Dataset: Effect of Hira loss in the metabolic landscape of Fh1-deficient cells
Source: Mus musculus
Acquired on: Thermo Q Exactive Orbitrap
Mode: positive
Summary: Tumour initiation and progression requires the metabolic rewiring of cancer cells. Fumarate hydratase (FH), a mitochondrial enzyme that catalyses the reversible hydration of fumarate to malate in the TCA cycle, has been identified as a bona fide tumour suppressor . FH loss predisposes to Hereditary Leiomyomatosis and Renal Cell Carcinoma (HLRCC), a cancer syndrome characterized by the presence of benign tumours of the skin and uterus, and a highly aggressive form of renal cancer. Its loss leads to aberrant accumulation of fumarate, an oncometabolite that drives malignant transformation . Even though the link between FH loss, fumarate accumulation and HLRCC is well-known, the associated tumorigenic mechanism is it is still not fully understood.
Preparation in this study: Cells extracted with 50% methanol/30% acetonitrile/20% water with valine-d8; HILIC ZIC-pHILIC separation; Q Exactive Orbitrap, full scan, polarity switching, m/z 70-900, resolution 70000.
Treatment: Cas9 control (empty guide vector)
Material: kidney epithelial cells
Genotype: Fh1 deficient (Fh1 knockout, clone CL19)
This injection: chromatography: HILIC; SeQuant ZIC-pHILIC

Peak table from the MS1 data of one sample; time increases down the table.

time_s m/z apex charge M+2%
293 170.118 3.4e5 - -
293 587.306 2.7e5 - -
293 130.065 2.3e5 - -
293 358.050 2.1e5 - -
294 159.092 5.4e5 - -
294 132.081 3.0e5 - -
296 146.060 5.8e5 - -
297 139.050 1.3e6 - -
297 372.065 4.3e5 - -
297 206.094 2.0e5 - -
298 199.105 3.9e5 - -
298 486.280 3.8e5 - -
298 212.076 3.3e5 - -
298 236.073 3.1e5 - -
298 174.992 2.5e5 - -
298 128.082 2.4e5 - -
299 206.140 2.1e5 - -
300 183.101 2.1e5 - -
301 228.097 3.8e5 - -
303 315.158 2.1e6 1 -
303 142.086 5.5e5 - -
303 250.988 2.3e5 - -
303 258.108 2.2e5 - -
303 243.133 2.0e5 - -
304 157.061 4.0e5 - -
304 257.124 2.5e5 - -
305 382.200 1.3e6 - -
305 424.186 7.5e5 - -
305 136.087 2.9e5 - -
305 242.158 2.0e5 - -
305 438.378 2.0e5 - -
306 88.076 2.1e6 - -
306 125.107 3.5e5 - -
306 96.064 3.4e5 - -
306 177.054 3.3e5 - -
307 89.071 2.8e5 - -
307 253.179 2.0e5 - -
308 98.983 3.6e5 - -
308 385.196 2.5e5 - -
310 455.180 6.4e5 - -
310 182.048 4.0e5 - -
310 199.180 2.3e5 - -
312 204.134 3.9e5 - -
312 129.102 3.5e5 - -
312 223.096 1.9e5 - -
313 258.153 2.3e5 - -
313 211.144 2.0e5 - -
314 194.048 3.2e5 - -
315 126.074 2.8e5 - -
315 271.165 2.4e5 - -
315 146.027 2.3e5 - -
315 265.165 2.1e5 - -
317 148.097 1.8e6 1 -
317 126.055 5.1e5 - -
317 111.117 4.9e5 - -
317 98.984 4.7e5 - -
317 105.074 4.3e5 - -
317 161.092 2.5e5 - -
317 359.184 2.2e5 - -
318 405.172 2.2e5 - -
319 414.259 4.8e5 - -
319 149.117 2.2e5 - -
321 204.087 2.9e5 - -
322 88.076 1.6e6 - -
322 166.107 1.1e6 - -
322 151.123 3.7e5 - -
322 261.159 3.2e5 - -
322 227.114 2.5e5 - -
322 294.133 2.2e5 - -
322 245.149 2.0e5 - -
324 198.124 3.1e5 - -
325 118.081 4.3e5 - -
326 235.154 2.9e5 - -
326 212.072 1.9e5 - -
327 165.102 2.3e5 - -
328 130.159 8.5e5 - -
328 203.139 3.5e5 - -
328 324.144 2.0e5 - -
328 142.123 1.9e5 - -
329 82.053 6.6e5 - -
329 357.201 6.1e5 - -
329 388.196 3.4e5 - -
329 240.142 2.2e5 - -
329 420.168 2.1e5 - -
329 198.185 1.9e5 - -
331 118.090 8.5e5 - -
331 212.081 7.2e5 - -
331 280.121 5.3e5 - -
331 732.552 3.3e5 - -
331 615.261 3.2e5 - -
331 686.200 2.4e5 - -
331 244.133 2.2e5 - -
331 447.248 1.9e5 - -
332 212.084 2.0e6 - -
332 118.081 5.2e5 - -
332 760.583 4.7e5 1 -
332 196.080 4.5e5 - -
332 410.183 3.3e5 - -
332 318.154 3.0e5 - -
332 118.093 2.6e5 - -
